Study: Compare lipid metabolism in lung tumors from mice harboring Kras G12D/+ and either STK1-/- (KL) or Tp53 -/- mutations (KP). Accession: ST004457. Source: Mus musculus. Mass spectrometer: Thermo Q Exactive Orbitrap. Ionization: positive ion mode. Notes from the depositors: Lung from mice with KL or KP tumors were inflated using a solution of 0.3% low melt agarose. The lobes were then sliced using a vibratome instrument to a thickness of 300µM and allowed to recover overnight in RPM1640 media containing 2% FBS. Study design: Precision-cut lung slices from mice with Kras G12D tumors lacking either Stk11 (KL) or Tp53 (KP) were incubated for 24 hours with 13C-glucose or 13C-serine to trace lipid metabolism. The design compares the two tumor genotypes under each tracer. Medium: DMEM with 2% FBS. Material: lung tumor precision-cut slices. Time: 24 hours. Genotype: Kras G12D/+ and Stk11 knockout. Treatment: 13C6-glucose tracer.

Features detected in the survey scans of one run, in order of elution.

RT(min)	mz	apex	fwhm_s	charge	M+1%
14.22	877.688	1.2e6	11	-	-
14.22	612.608	8.1e6	6	1	45
14.22	686.585	6.5e6	7	1	42
14.22	818.664	5.4e6	8	-	-
14.22	707.677	4.2e6	8	1	46
14.22	636.639	2.7e6	6	1	45
14.22	660.669	1.9e6	6	1	63
14.22	644.666	1.6e6	6	1	48
14.22	666.690	1.3e6	7	1	35
14.23	576.506	1.4e6	7	-	-
14.24	1030.806	2.1e6	9	-	-
14.24	1576.368	1.5e6	8	1	82
14.25	812.673	1.6e6	15	-	-
14.26	756.553	1.2e6	53	-	-
14.27	820.734	8.8e6	5	1	49
14.27	802.633	8.3e6	10	1	55
14.27	814.714	4.4e6	6	-	-
14.27	847.690	4.0e6	10	1	57
14.27	671.574	3.1e6	12	-	-
14.27	940.739	2.5e6	16	1	77
14.27	652.660	1.8e6	5	1	46
14.27	845.729	1.1e6	8	-	-
14.28	824.746	3.6e6	5	1	40
14.28	610.639	2.3e6	5	-	-
14.29	927.742	7.5e6	16	1	66
14.29	600.556	3.0e6	6	1	45
14.29	828.761	1.3e6	6	-	-
14.29	612.646	1.3e6	4	-	-
14.29	622.538	5.1e6	5	1	44
14.29	594.585	4.6e6	5	1	55
14.29	629.623	3.0e6	5	-	-
14.29	593.582	2.5e6	5	-	-
14.29	943.716	2.5e6	14	-	-
14.29	590.572	2.4e6	4	-	-
14.29	597.546	2.2e6	5	1	51
14.29	790.692	2.2e6	12	1	57
14.29	627.616	1.9e6	6	-	-
14.29	591.575	1.9e6	5	-	-
14.29	877.726	1.8e6	12	-	-
14.29	628.619	1.8e6	4	-	-
14.29	600.607	1.7e6	9	1	50
14.29	604.619	1.6e6	4	-	-
14.29	643.670	1.5e6	5	-	-
14.29	641.663	1.5e6	5	-	-
14.29	606.626	1.4e6	2	-	-
14.29	672.577	1.4e6	10	-	-
14.29	645.677	1.4e6	5	-	-
14.29	605.622	1.2e6	5	-	-
14.29	682.595	1.1e6	4	-	-
14.30	668.625	6.2e6	17	1	18
14.30	852.685	5.2e6	8	1	48
14.30	596.592	4.7e6	5	-	-
14.30	953.837	4.5e6	20	-	-
14.30	619.528	4.1e6	5	1	53
14.30	592.579	3.7e6	5	-	-
14.30	598.599	2.9e6	6	1	29
14.30	608.633	2.5e6	4	1	47
14.30	919.849	2.3e6	17	-	-
14.31	960.795	1.2e6	13	-	-
14.32	633.568	9.5e6	6	1	46
14.32	635.575	5.9e6	6	1	43
14.32	885.774	4.8e6	25	-	-
14.32	639.589	2.4e6	6	-	-
14.32	647.615	2.0e6	15	-	-
14.32	704.582	1.9e6	6	1	57
14.32	1177.067	1.4e6	3	-	-
14.32	677.548	1.3e6	5	-	-
14.32	711.606	1.2e6	6	-	-
14.32	707.593	1.2e6	8	1	67
14.32	1005.868	1.2e6	38	-	-
14.33	753.429	1.3e7	6	1	40
14.33	828.648	9.4e6	7	1	58
14.33	672.593	9.1e6	5	1	47
14.33	952.833	6.8e6	21	-	-
14.33	632.567	6.0e6	8	-	-
14.33	628.552	5.5e6	6	-	-
14.33	588.615	3.0e6	6	-	-
14.33	709.600	2.3e6	5	-	-
14.33	845.663	2.2e6	7	1	65
14.33	562.608	1.8e6	6	-	-
14.33	597.595	1.8e6	6	-	-
14.33	566.622	1.6e6	6	-	-
14.33	878.728	1.5e6	11	-	-
14.33	560.552	1.5e6	5	-	-
14.33	1031.809	1.2e6	11	-	-
14.33	638.586	1.2e6	4	-	-
14.33	556.587	1.2e6	6	-	-
14.34	547.558	9.6e6	6	-	-
14.34	584.602	6.1e6	6	1	60
14.34	545.551	5.8e6	6	-	-
14.34	575.571	4.9e6	6	1	45
14.34	563.562	4.3e6	6	1	53
14.34	571.589	3.9e6	5	-	-
14.34	546.555	3.7e6	6	-	-
14.34	599.652	1.2e6	5	-	-
14.34	574.598	1.1e6	6	-	-
14.35	637.643	1.3e6	6	-	-
14.35	560.601	1.2e6	6	-	-
14.35	591.564	1.2e6	6	1	51
14.36	549.565	1.2e7	6	1	53
14.36	551.572	1.0e7	6	1	48
14.36	567.575	8.6e6	6	1	56
14.36	569.582	8.4e6	6	1	50
14.36	565.568	7.4e6	6	1	55
14.36	586.608	6.0e6	6	1	53
14.36	1225.139	5.4e6	6	1	78
14.36	1132.045	5.4e6	5	1	79
14.36	553.578	5.2e6	6	1	54
14.36	693.613	4.9e6	13	1	41
14.36	582.595	4.8e6	6	1	51
14.36	593.491	4.7e6	6	1	35
14.36	543.545	3.1e6	6	-	-
14.36	561.555	2.6e6	6	1	49
14.36	635.634	2.0e6	5	-	-
14.36	578.581	1.9e6	5	-	-
14.36	920.852	1.7e6	15	-	-
14.36	582.625	1.3e6	5	1	48
14.36	584.632	1.2e6	6	-	-
14.36	959.863	1.2e6	16	-	-
14.36	884.771	8.1e6	23	-	-
14.36	630.557	5.9e6	7	-	-
14.36	548.561	5.0e6	6	-	-
14.36	877.651	4.8e6	6	1	30
14.36	606.618	4.8e6	8	1	42
14.36	956.847	3.7e6	19	-	-
14.36	878.700	3.2e6	7	1	62
14.36	580.588	2.9e6	6	1	54
14.36	886.778	2.3e6	16	-	-
14.36	868.731	2.0e6	14	-	-
14.36	959.789	2.0e6	14	-	-
14.36	544.548	1.9e6	5	-	-
14.36	589.618	1.9e6	6	1	40
14.36	580.528	1.6e6	5	-	-
14.36	579.584	1.4e6	6	-	-
14.36	866.662	1.3e6	13	-	-
14.36	587.550	1.3e6	5	1	55
14.36	771.648	1.3e6	10	-	-
14.36	568.628	1.3e6	4	-	-
14.36	655.653	1.2e6	13	-	-
14.36	656.656	1.1e6	5	-	-
14.37	589.557	2.2e6	5	1	44
14.37	564.615	1.8e6	7	-	-
14.37	676.587	1.5e6	7	-	-
14.38	770.682	1.5e6	15	1	58
14.39	596.562	9.7e6	6	1	44
14.39	876.648	8.4e6	7	-	-
14.39	955.845	6.2e6	21	-	-
14.39	958.787	3.1e6	13	-	-
14.39	651.533	2.3e6	8	1	45
14.40	973.805	1.4e7	42	-	-
14.40	845.683	1.1e7	15	1	31
14.40	867.727	6.8e6	12	-	-
14.40	958.859	1.7e6	21	-	-
14.40	822.674	1.5e6	8	-	-
14.40	978.761	1.2e6	11	-	-
14.43	670.577	1.4e7	6	1	51
14.43	871.698	8.8e6	13	-	-
14.43	936.839	1.5e6	37	-	-
14.43	675.532	1.4e6	5	-	-
14.43	854.700	1.3e6	12	1	68
14.43	851.830	1.2e6	10	-	-
14.43	975.812	1.5e6	17	-	-
14.44	845.810	1.6e6	9	1	60
14.44	921.703	1.3e6	6	-	-
14.45	835.776	6.3e6	7	1	52
14.45	829.756	4.1e6	7	1	57
14.45	652.723	4.0e6	5	1	62
14.45	696.626	3.2e6	6	1	42
14.45	623.561	3.0e6	6	1	43
14.45	648.709	2.6e6	6	1	55
14.45	658.743	1.7e6	7	-	-
14.45	846.293	1.4e6	6	1	67
14.46	918.695	1.3e7	8	1	54
14.46	640.683	1.1e7	6	1	46
14.46	839.698	1.1e7	8	-	-
14.46	638.676	9.8e6	5	1	47
14.46	642.690	9.6e6	6	1	36
14.46	825.743	7.3e6	8	1	42
14.46	636.669	6.7e6	6	1	51
14.46	831.763	5.9e6	7	1	59
14.46	644.696	5.5e6	6	1	42
14.46	634.662	3.9e6	6	1	62
14.46	650.716	3.3e6	6	1	60
14.46	646.612	3.2e6	8	-	-
14.46	632.655	3.1e6	6	1	41
14.46	656.736	2.9e6	6	-	-
14.46	839.790	2.9e6	8	1	53
14.46	648.554	1.6e6	7	1	49
14.46	849.824	1.4e6	7	-	-
14.46	886.823	1.3e6	25	1	65
14.47	645.543	5.5e6	6	1	37
14.47	636.648	1.2e6	6	-	-
14.47	843.803	1.2e6	9	1	76
14.47	677.655	1.2e6	5	-	-
14.49	657.740	1.3e6	6	-	-
14.49	695.559	1.2e6	9	1	52
14.50	658.580	6.4e6	8	-	-
14.50	974.809	5.1e6	41	-	-
14.50	673.577	3.0e6	6	1	58
14.50	873.705	2.5e6	23	-	-
